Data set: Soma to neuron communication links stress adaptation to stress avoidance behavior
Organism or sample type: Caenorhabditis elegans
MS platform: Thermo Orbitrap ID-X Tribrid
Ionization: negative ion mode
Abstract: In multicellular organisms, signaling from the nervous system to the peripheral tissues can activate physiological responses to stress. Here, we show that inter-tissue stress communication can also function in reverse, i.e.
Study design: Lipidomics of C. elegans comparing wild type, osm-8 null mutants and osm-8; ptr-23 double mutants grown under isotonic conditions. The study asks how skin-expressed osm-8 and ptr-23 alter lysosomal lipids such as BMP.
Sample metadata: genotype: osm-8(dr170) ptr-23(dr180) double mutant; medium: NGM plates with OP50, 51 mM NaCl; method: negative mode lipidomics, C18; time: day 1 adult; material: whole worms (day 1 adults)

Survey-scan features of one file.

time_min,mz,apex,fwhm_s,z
6.13,466.4344,6.7e4,20,-
6.13,897.5675,6.5e4,8,-
6.16,856.5699,1.6e5,14,1
6.16,283.2547,1.0e5,46,-
6.16,764.4865,9.9e4,6,-
6.16,311.1135,5.5e4,17,-
6.18,808.5125,2.1e5,15,1
6.18,746.4971,1.7e5,14,1
6.18,454.3535,1.5e5,8,-
6.18,559.3121,5.8e4,8,-
6.18,531.2444,5.3e4,21,-
6.21,427.3426,3.3e5,9,1
6.21,465.4310,2.1e5,49,-
6.21,345.1188,5.7e4,30,-
6.23,331.1761,2.3e5,743,-
6.23,275.1135,1.7e5,898,-
6.23,283.2429,1.5e5,9,-
6.23,880.5701,1.2e5,14,-
6.23,389.2177,1.2e5,65,-
6.23,441.2525,1.2e5,12,-
6.23,876.5955,1.2e5,20,1
6.23,465.2339,9.7e4,23,-
6.23,543.3901,9.4e4,8,-
6.23,460.2246,9.3e4,12,-
6.23,527.3949,8.0e4,17,-
6.23,403.1605,8.0e4,23,-
6.23,330.1639,7.9e4,26,-
6.23,454.1928,7.2e4,14,-
6.23,469.3532,7.0e4,35,-
6.23,323.1499,6.4e4,14,-
6.23,543.3171,5.9e4,64,-
6.23,359.2438,5.0e4,12,-
6.23,478.2373,4.9e4,78,-
6.23,357.1186,4.5e4,21,-
6.23,302.1690,4.3e4,29,-
6.23,446.2110,4.3e4,11,-
6.26,580.3389,3.4e5,6,1
6.26,301.1291,2.6e5,426,-
6.26,375.2021,2.3e5,756,-
6.26,463.3458,2.2e5,12,1
6.26,447.2232,2.2e5,100,-
6.26,512.2443,2.2e5,9,1
6.26,461.1440,2.0e5,6,-
6.26,395.1921,1.7e5,9,-
6.26,379.2519,1.6e5,8,-
6.26,383.1893,1.3e5,6,-
6.26,381.2410,1.2e5,6,-
6.26,335.1710,1.2e5,15,-
6.26,368.2416,1.2e5,8,-
6.26,495.4414,1.0e5,23,-
6.26,671.5211,1.0e5,8,-
6.26,397.2593,9.4e4,15,-
6.26,463.1460,9.1e4,6,-
6.26,421.2440,9.0e4,24,-
6.26,483.3324,9.0e4,11,-
6.26,391.2336,9.0e4,14,-
6.26,555.3899,8.3e4,15,-
6.26,591.3022,8.1e4,87,-
6.26,437.2390,8.1e4,15,-
6.26,383.2071,7.9e4,11,-
6.26,790.5231,7.7e4,15,-
6.26,258.1427,7.6e4,87,-
6.26,543.2808,7.4e4,46,-
6.26,339.1809,7.2e4,84,-
6.26,427.2697,7.2e4,17,-
6.26,494.2240,7.0e4,17,-
6.26,491.2859,6.9e4,41,-
6.26,367.2487,6.9e4,23,-
6.26,331.2126,6.8e4,14,-
6.26,334.1588,6.8e4,274,-
6.26,305.1240,6.6e4,32,-
6.26,297.0969,6.6e4,30,-
6.26,523.2757,6.5e4,32,-
6.26,450.1980,6.3e4,11,-
6.26,887.5835,6.3e4,30,-
6.26,469.2440,5.8e4,32,-
6.28,283.2482,3.3e5,9,-
6.28,625.5772,2.1e5,6,-
6.28,259.0821,1.9e5,102,-
6.28,459.2234,1.8e5,23,-
6.28,385.1865,1.4e5,246,-
6.28,329.2332,1.1e5,251,-
6.28,341.1238,1.0e5,8,-
6.28,371.1343,9.8e4,14,-
6.28,545.2601,8.9e4,26,-
6.28,375.2385,8.0e4,17,-
6.28,499.3637,6.6e4,11,-
6.28,473.2024,6.3e4,351,-
6.28,436.1818,6.3e4,12,-
6.28,376.1691,6.2e4,20,-
6.28,452.1769,5.7e4,9,-
6.28,730.5020,4.8e4,11,-
6.31,910.5802,2.5e5,11,1
6.31,782.4974,1.6e5,8,1
6.31,434.2111,7.5e4,5,-
6.31,551.2707,5.0e4,246,-
6.34,862.5804,9.7e4,14,-
6.36,846.5279,3.0e5,9,1
6.36,411.3477,1.9e5,9,-
6.36,729.4491,1.3e5,14,-
6.36,466.4345,5.4e4,23,-
6.39,762.5338,3.3e5,8,1
6.39,305.0231,4.4e4,9,-
6.41,796.5126,2.0e5,17,1
6.41,299.0062,4.7e4,8,-
6.41,860.6006,4.3e4,6,-
6.44,750.5340,1.6e5,6,-
6.44,900.5960,8.5e4,8,-
6.44,770.4967,4.5e4,8,-
6.46,756.4634,1.2e5,15,1
6.46,916.5303,7.4e4,6,-
6.49,536.3719,2.0e5,8,-
6.49,698.5359,1.8e5,8,1
6.49,754.5018,8.1e4,9,-
6.49,872.5650,6.6e4,8,-
6.49,339.2173,4.8e4,14,-
6.49,870.5497,4.5e4,6,-
6.51,860.4995,5.8e4,15,-
6.51,742.5025,4.8e4,12,-
6.51,785.5160,4.2e4,15,-
6.54,411.3839,1.8e5,8,-
6.54,887.5184,9.3e4,17,1
6.54,487.2909,7.4e4,40,-
6.54,619.3331,5.5e4,15,-
6.54,292.1917,5.3e4,116,-
6.54,476.2579,5.3e4,30,-
6.54,1048.5494,4.8e4,17,-
6.54,509.2601,4.7e4,91,-
6.54,557.2962,4.6e4,23,-
6.54,415.3062,4.6e4,82,-
6.54,281.1757,4.4e4,12,-
6.54,429.3218,4.4e4,11,-
6.54,284.1219,4.3e4,68,-
6.56,966.5460,3.7e5,17,1
6.56,325.3110,1.7e5,50,1
6.56,497.3844,4.7e4,32,-
6.56,471.3323,4.7e4,26,-
6.56,415.1605,4.5e4,26,-
6.56,467.3376,4.5e4,12,-
6.56,290.1324,4.5e4,23,-
6.59,461.2389,2.5e5,717,1
6.59,755.4647,2.2e5,9,-
6.59,896.5645,1.7e5,12,1
6.59,872.5429,1.5e5,12,-
6.59,587.4889,1.3e5,8,-
6.59,461.2753,1.2e5,110,-
6.59,884.6006,9.8e4,9,-
6.59,559.3121,8.7e4,15,-
6.59,499.3637,5.5e4,12,-
6.59,577.3227,5.4e4,11,-
6.59,471.2960,5.4e4,52,-
6.59,491.2131,5.0e4,20,-
6.59,559.3486,4.8e4,67,-
6.59,557.3326,4.7e4,12,-
6.59,603.3020,4.5e4,61,-
6.59,295.1548,4.4e4,23,-
6.59,381.3006,4.3e4,9,-
6.59,778.5019,4.3e4,20,-
6.61,309.2797,3.0e5,9,1
6.61,870.5275,1.6e5,12,1
6.61,311.2953,1.1e5,15,-
6.61,483.3322,5.9e4,55,-
6.61,420.2316,5.3e4,14,-
6.64,260.1218,1.1e5,234,-
6.64,573.2915,6.7e4,40,-
6.64,409.3319,5.6e4,105,-
6.64,399.3112,4.8e4,18,-
6.64,946.5585,4.7e4,9,-
6.64,416.2002,4.4e4,21,-
6.67,774.5287,1.5e5,30,1
6.67,760.5126,1.3e5,8,-
6.67,270.2519,5.5e4,37,-
6.67,296.2674,5.0e4,36,-
6.67,457.3167,4.8e4,24,-
6.67,416.0216,4.3e4,43,-
6.69,620.4139,3.1e5,8,1
6.69,856.5698,8.3e4,6,-
6.69,383.3164,5.4e4,93,-
6.69,912.5950,4.2e4,6,-
6.72,773.5165,7.0e4,26,-
6.72,267.1600,5.6e4,9,-
6.74,441.3581,1.9e5,8,-
6.74,564.4264,7.7e4,6,-
6.74,862.5798,4.6e4,6,-
6.74,898.5796,4.3e4,6,-
6.77,844.5699,1.4e5,9,1
6.77,878.5542,5.9e4,6,-
6.77,910.5805,4.5e4,9,-
6.79,772.5126,1.6e5,30,-
6.79,845.5059,1.6e5,9,1
6.79,880.5697,1.2e5,12,1
6.82,750.5340,2.0e5,6,1
6.82,784.5125,1.9e5,12,1
6.84,593.2818,6.2e4,12,-
6.84,507.2807,5.0e4,47,-
6.87,755.4649,2.7e5,8,1
6.87,888.5958,2.0e5,9,1
6.87,794.4970,9.4e4,11,-
6.87,705.4496,8.7e4,9,-
6.87,810.5066,7.7e4,9,-
6.87,379.2830,5.8e4,6,-
6.87,405.2489,4.6e4,41,-
6.87,858.5850,4.3e4,14,-
6.87,261.1705,4.3e4,58,-
6.89,811.5316,1.7e5,15,-
6.89,445.3531,1.1e5,6,-
6.89,754.5020,6.5e4,14,-
6.89,954.5471,5.9e4,8,-
6.89,491.2130,5.6e4,21,-
6.89,392.2003,4.2e4,27,-
6.92,818.4960,9.7e4,9,-
6.92,900.5958,9.4e4,8,-
6.92,313.0784,6.6e4,11,-
6.92,742.5022,5.0e4,9,-
6.94,563.2351,3.1e5,8,1
6.94,712.5515,9.1e4,8,-
6.97,776.5473,1.6e5,8,1
6.97,760.5492,7.4e4,9,-
6.99,523.3616,7.3e4,8,-
6.99,1024.5492,5.7e4,20,-
7.02,775.4550,1.1e5,8,-
7.02,645.2951,7.2e4,18,-
7.02,836.4997,6.0e4,15,-
7.02,880.5700,5.4e4,11,-
7.02,561.3278,5.3e4,114,-
7.02,415.1606,5.1e4,64,-
7.02,549.2549,4.3e4,38,-
7.05,863.5192,9.1e4,20,1
7.05,583.1890,7.5e4,11,-
7.05,402.2211,4.6e4,46,-
7.05,446.2473,4.3e4,15,-
7.07,760.5129,2.0e5,11,1
7.07,796.5128,1.7e5,9,1
7.07,339.3265,1.4e5,55,-
7.07,846.5282,1.1e5,11,1
7.07,425.2905,5.9e4,68,-
7.07,439.3789,4.7e4,35,-
7.07,257.2121,4.3e4,35,-
7.10,619.3333,4.7e4,50,-
7.10,267.1600,4.4e4,12,-
7.10,499.3272,4.3e4,21,-
7.12,756.5173,1.3e5,20,1
7.15,778.5021,1.2e5,11,1
7.15,415.3425,1.0e5,6,-
7.15,323.2954,5.8e4,8,-
7.17,930.5465,8.3e4,8,1
7.17,379.2827,7.6e4,9,-
7.20,731.4652,3.6e5,11,1
7.20,503.2134,9.5e4,30,-
7.20,433.1714,4.8e4,14,-
7.22,465.3559,6.9e4,8,-
7.22,367.1758,5.0e4,50,-
7.25,507.3663,1.9e5,8,-
7.25,657.5096,1.4e5,8,-
7.25,423.3841,1.3e5,14,-
7.25,397.1865,1.0e5,65,-
7.25,1050.5651,6.8e4,12,-
7.25,591.3385,6.3e4,137,-
7.25,274.1012,5.2e4,59,-
7.25,395.3163,4.9e4,68,-
7.25,416.2004,4.4e4,27,-
7.25,270.2155,4.3e4,33,-
7.25,427.3426,4.3e4,27,-
7.27,368.3167,1.5e5,8,-
7.27,397.3320,1.5e5,12,-
7.27,693.4495,1.5e5,8,-
7.27,858.5854,1.1e5,11,1
7.27,760.5482,7.3e4,15,-
7.27,429.1763,6.7e4,246,-
7.27,517.2288,6.1e4,90,-
7.27,280.2362,5.6e4,286,-
7.27,862.5150,5.2e4,11,-
7.27,323.1498,5.2e4,114,-
7.27,886.6164,5.0e4,6,-
7.27,455.3375,4.9e4,62,-
7.27,518.3050,4.5e4,11,-
7.30,473.2743,1.0e5,12,-
7.30,565.2318,7.7e4,14,-
7.30,321.1918,5.4e4,61,-
7.30,353.3058,5.3e4,93,-
7.30,290.1325,5.0e4,67,-
7.30,416.0215,4.9e4,18,-
7.30,254.2205,4.4e4,65,-
7.30,453.3581,4.2e4,23,-
7.32,889.5339,8.9e4,12,1
7.32,872.5437,8.6e4,12,1
7.32,469.3531,6.4e4,79,-
7.32,583.1892,5.5e4,8,-
7.32,476.2580,5.4e4,58,-
7.35,855.5015,2.5e5,8,1
7.35,786.5069,6.8e4,11,-
7.38,888.5955,5.6e4,6,-
7.40,776.5495,1.6e5,8,-
7.40,683.4286,1.6e5,8,-
7.40,457.4259,8.6e4,6,-
7.40,801.4704,8.3e4,6,-
7.40,301.0928,4.9e4,30,-
7.40,575.2706,4.2e4,20,-
7.43,787.5318,1.5e5,11,-
7.43,963.5199,1.1e5,6,-
7.43,800.5352,6.9e4,18,-
7.43,435.1870,4.7e4,17,-
7.45,758.5335,1.5e5,8,1
7.45,892.5312,1.4e5,9,1
7.45,583.4578,6.6e4,6,-
7.48,760.5127,1.5e5,11,1
7.48,748.5127,5.6e4,9,-
7.48,453.2339,4.7e4,12,-
7.48,813.5030,4.3e4,11,-
7.53,918.5467,1.9e5,14,1
7.53,720.4602,1.7e5,8,1
7.53,742.5019,4.4e4,9,-
7.53,880.5309,4.4e4,9,-
7.53,437.2024,4.2e4,11,-
7.55,481.2289,4.4e4,12,-
7.55,331.2125,4.2e4,21,-
7.58,448.2267,4.9e4,9,-
7.58,485.3116,4.5e4,78,-
7.58,270.2154,4.2e4,18,-
7.60,757.4806,2.4e5,9,-
7.60,889.5339,8.1e4,11,-
7.60,744.5182,5.9e4,18,-
7.60,359.2435,5.6e4,144,-
7.60,297.0975,4.8e4,68,-
7.60,376.2055,4.2e4,52,-
7.63,563.3071,6.0e4,58,-
7.63,573.3278,5.0e4,132,-
7.63,446.2475,5.0e4,55,-
7.63,1050.5653,5.0e4,12,-
7.63,289.9926,4.5e4,34,-
7.65,968.5620,3.2e5,12,1
7.65,475.2544,1.7e5,741,-
7.65,459.2596,1.5e5,622,-
7.65,271.2278,9.7e4,107,-
7.65,297.2070,8.1e4,453,-
7.65,910.5803,7.6e4,11,-
7.65,886.6164,6.2e4,6,-
7.65,397.2956,5.9e4,113,-
7.65,411.2383,5.9e4,43,-
7.65,499.2545,5.7e4,134,-
7.65,551.3074,5.6e4,20,-
7.65,273.9785,5.2e4,46,-
7.65,483.3687,5.1e4,102,-
7.65,420.2317,5.1e4,58,-
7.65,577.3227,5.0e4,72,-
7.68,415.1970,2.0e5,712,-
7.68,872.5437,1.1e5,9,1
7.68,519.3173,7.1e4,46,-
7.68,353.1602,6.0e4,329,-
7.68,295.1549,4.9e4,44,-
7.68,399.3112,4.7e4,46,-
7.68,491.2130,4.6e4,47,-
7.68,353.3422,4.4e4,29,-
7.68,549.3278,4.4e4,23,-
7.68,557.2966,4.4e4,29,-
7.68,302.1325,4.3e4,24,-
7.68,261.1706,4.2e4,27,-
7.68,543.3172,4.2e4,20,-
7.70,763.4548,9.2e4,6,-
7.70,587.3071,5.0e4,65,-
7.70,890.5373,4.8e4,9,-
7.70,392.2003,4.7e4,12,-
7.73,764.4864,1.1e5,8,-
7.76,758.5335,1.6e5,8,1
7.76,780.5179,1.1e5,8,-
7.76,389.1450,4.5e4,38,-
7.78,711.4475,2.2e5,9,1
7.78,447.1868,6.1e4,420,-
7.78,523.2758,4.6e4,38,-
7.81,790.5021,2.0e5,9,1
7.81,671.5253,1.1e5,8,-
7.81,416.0217,5.1e4,9,-
7.81,301.0927,4.4e4,38,-
7.83,748.5128,7.6e4,9,-
7.83,894.5472,4.9e4,8,-
7.83,912.5744,4.7e4,6,-
7.83,778.5018,4.6e4,9,-
7.83,707.4653,4.6e4,27,-
7.86,762.5065,6.7e4,9,-
7.86,503.2130,4.3e4,44,-
7.86,435.1870,4.2e4,26,-
7.91,944.5619,3.6e5,20,1
7.91,850.5594,3.4e5,9,1
7.91,719.4652,3.1e5,8,1
7.91,733.4809,9.5e4,11,-
7.91,865.5344,8.8e4,17,-
7.91,393.2126,6.2e4,78,-
7.91,1026.5650,5.2e4,14,-
7.91,406.1796,4.7e4,14,-
7.91,254.2205,4.4e4,8,-
7.91,409.2956,4.3e4,29,-
7.93,708.4603,3.3e5,8,1
7.93,737.4632,1.7e5,8,1
7.93,869.5171,1.3e5,8,-
7.93,302.1689,5.2e4,12,-
7.93,305.1968,4.3e4,14,-
7.96,537.4884,5.9e4,9,-
7.96,605.3177,4.4e4,131,-
7.96,461.3117,4.2e4,24,-
7.98,507.4779,1.1e5,15,-
